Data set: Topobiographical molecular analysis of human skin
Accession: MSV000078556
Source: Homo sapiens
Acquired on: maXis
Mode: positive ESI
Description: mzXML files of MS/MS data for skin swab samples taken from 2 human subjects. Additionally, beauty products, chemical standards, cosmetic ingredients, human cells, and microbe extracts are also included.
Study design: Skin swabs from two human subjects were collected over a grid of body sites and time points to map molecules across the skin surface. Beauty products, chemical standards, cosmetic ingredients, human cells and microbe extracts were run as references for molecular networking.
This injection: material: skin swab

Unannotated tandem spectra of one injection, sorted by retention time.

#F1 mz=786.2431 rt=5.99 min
462.1077	999
444.0944	954
463.1063	295
445.0938	279
105.0323	250
322.0603	192
163.0759	168
405.1269	111
490.7123	111
564.2856	106

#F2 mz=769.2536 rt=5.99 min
427.1048	999
105.0317	169
428.1079	169
445.1176	169
163.0758	134
429.1126	134
197.0128	128
237.0415	119
160.9892	112
399.1089	100

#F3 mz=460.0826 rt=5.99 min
191.1060	999
163.0748	258
323.1643	247
107.0495	233
173.0961	219
414.0785	207
105.0340	199
135.0809	196
309.2075	193
192.1084	170

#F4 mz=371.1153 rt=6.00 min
163.0753	999
105.0331	990
371.1145	898
164.0780	214
106.0384	153
309.0898	147
310.0952	113
369.1452	101
191.0028	98
354.2690	82

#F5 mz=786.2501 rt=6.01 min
444.0974	999
462.1065	568
445.0954	241
105.0333	208
463.1115	182
786.2432	156
163.0745	130
197.0104	119
204.1129	100
178.9987	97

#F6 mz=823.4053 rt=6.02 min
481.2563	999
365.1352	682
482.2587	459
366.1379	245
483.2587	136
231.0787	81
331.2234	78
555.2314	78
819.3429	78
535.7940	72

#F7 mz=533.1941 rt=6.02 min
362.1285	999
503.1362	173
363.1308	170
381.0989	120
399.1089	116
105.0339	109
163.0750	104
504.1414	64
277.0764	61
382.1059	58

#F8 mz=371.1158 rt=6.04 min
163.0753	999
105.0336	960
371.1132	902
164.0798	146
369.1135	143
368.1434	130
310.0997	119
106.0345	116
309.0957	105
311.0879	102

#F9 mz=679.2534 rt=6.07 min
365.1367	999
337.1050	542
366.1400	278
338.1057	126
367.1435	83
337.2026	70
319.1930	64
343.1315	55
462.1137	55
340.0815	51

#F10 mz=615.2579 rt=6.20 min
337.1028	999
338.1068	340
437.1994	141
227.2028	129
337.2273	113
423.2251	84
382.1933	81
613.3955	77
339.1105	72
301.1434	69

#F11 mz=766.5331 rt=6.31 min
766.5298	999
365.1380	189
763.3657	122
749.5114	110
230.1516	90
353.1920	90
366.1548	90
658.4343	90
763.4296	90
763.8105	90

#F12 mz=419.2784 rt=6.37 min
419.2776	999
163.0755	149
105.0340	69
301.1499	59
387.9576	49
217.1509	47
345.6516	45
351.0135	45
173.0839	43
265.1632	43
